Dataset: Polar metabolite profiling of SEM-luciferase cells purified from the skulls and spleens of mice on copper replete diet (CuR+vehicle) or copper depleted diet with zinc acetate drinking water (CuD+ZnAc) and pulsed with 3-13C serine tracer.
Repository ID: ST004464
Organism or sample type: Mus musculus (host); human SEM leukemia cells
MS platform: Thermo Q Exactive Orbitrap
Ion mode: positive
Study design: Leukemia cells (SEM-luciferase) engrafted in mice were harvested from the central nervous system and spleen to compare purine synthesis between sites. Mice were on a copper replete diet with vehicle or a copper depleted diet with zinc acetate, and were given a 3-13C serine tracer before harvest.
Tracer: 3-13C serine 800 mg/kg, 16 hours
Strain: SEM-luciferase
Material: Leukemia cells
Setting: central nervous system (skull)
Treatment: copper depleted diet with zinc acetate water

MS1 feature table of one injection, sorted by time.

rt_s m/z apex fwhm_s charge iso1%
73 277.190 1.1e5 22 - -
73 766.501 1.0e5 28 - -
73 132.101 1.0e5 18 - -
75 71.939 1.2e6 36 - -
75 98.071 1.2e6 15 - -
75 87.091 5.5e5 14 - -
75 647.380 1.7e5 36 - -
75 87.055 1.2e5 11 - -
75 219.054 1.1e5 12 - -
75 374.344 1.1e5 29 - -
77 259.080 1.0e5 14 - -
79 266.165 1.9e5 65 - -
79 128.106 1.2e5 64 - -
79 183.137 1.1e5 22 - -
80 518.223 1.7e5 49 - -
80 368.148 1.1e5 39 - -
82 250.886 2.0e5 88 - -
82 160.901 1.8e5 85 - -
82 476.277 1.2e5 32 - -
82 402.336 1.2e5 7 - -
82 154.122 1.1e5 76 - -
82 228.119 1.0e5 11 - -
82 105.042 9.9e4 26 - -
82 173.136 9.8e4 14 - -
82 234.181 9.7e4 20 - -
83 71.938 9.6e5 43 - -
83 234.913 4.2e5 94 - -
83 796.510 1.4e5 82 - -
83 504.330 1.2e5 18 - -
83 448.207 1.2e5 16 - -
83 164.143 9.8e4 18 - -
84 312.264 9.9e4 61 - -
85 357.130 2.7e5 61 - -
85 125.082 2.1e5 64 - -
85 162.091 1.1e5 29 - -
85 219.054 1.0e5 6 - -
86 165.018 1.1e5 16 - -
86 290.874 1.1e5 14 - -
89 298.335 2.3e5 44 - -
89 200.127 1.1e5 11 - -
89 196.096 9.7e4 19 - -
90 153.113 1.5e5 9 - -
90 412.168 1.1e5 19 - -
90 522.218 1.1e5 42 - -
90 72.162 9.9e4 21 - -
91 222.146 1.0e5 36 - -
92 128.118 2.9e5 9 - -
92 181.158 1.2e5 50 - -
92 99.091 1.2e5 7 - -
92 354.175 1.1e5 8 - -
92 86.060 1.1e5 20 - -
92 216.976 1.1e5 37 - -
94 517.322 1.4e5 20 - -
97 269.203 1.3e5 63 - -
97 502.214 1.1e5 32 - -
98 136.086 2.4e5 52 - -
98 157.169 1.8e5 95 - -
98 442.338 1.5e5 51 - -
98 483.379 1.3e5 65 - -
99 98.071 8.1e5 8 - -
99 840.545 7.5e5 9 1 58
99 884.515 5.2e5 8 - -
99 385.254 4.6e5 14 - -
99 675.642 2.4e5 7 - -
99 429.264 2.2e5 9 - -
99 930.579 2.2e5 6 - -
99 435.194 1.4e5 74 - -
100 909.518 1.2e6 7 1 53
100 814.528 9.1e5 9 1 45
100 887.535 9.0e5 10 1 54
100 577.485 8.2e5 7 1 35
100 885.519 6.8e5 7 1 60
100 603.500 4.2e5 7 1 44
100 625.485 4.0e5 12 1 60
100 762.498 4.0e5 12 - -
100 834.496 3.9e5 9 1 45
100 605.515 2.2e5 5 - -
100 864.543 1.9e5 7 - -
101 902.366 1.4e6 9 1 72
101 84.507 8.9e5 5 - -
101 930.398 8.2e5 8 1 66
101 880.560 6.1e5 10 1 59
101 885.339 5.8e5 9 - -
101 771.482 5.3e5 7 - -
101 816.542 5.0e5 10 - -
101 87.622 4.7e5 21 - -
101 876.530 4.7e5 13 1 35
101 943.395 4.6e5 10 1 75
101 810.494 4.5e5 17 - -
101 907.503 4.5e5 7 1 44
101 826.528 3.5e5 10 - -
101 538.485 3.5e5 21 - -
101 858.496 3.3e5 7 1 68
101 443.279 3.1e5 10 - -
101 776.523 3.1e5 5 - -
101 918.344 2.9e5 8 - -
101 599.469 2.9e5 5 - -
101 136.039 1.8e5 58 - -
103 764.489 6.6e5 32 - -
103 882.574 4.5e5 11 1 67
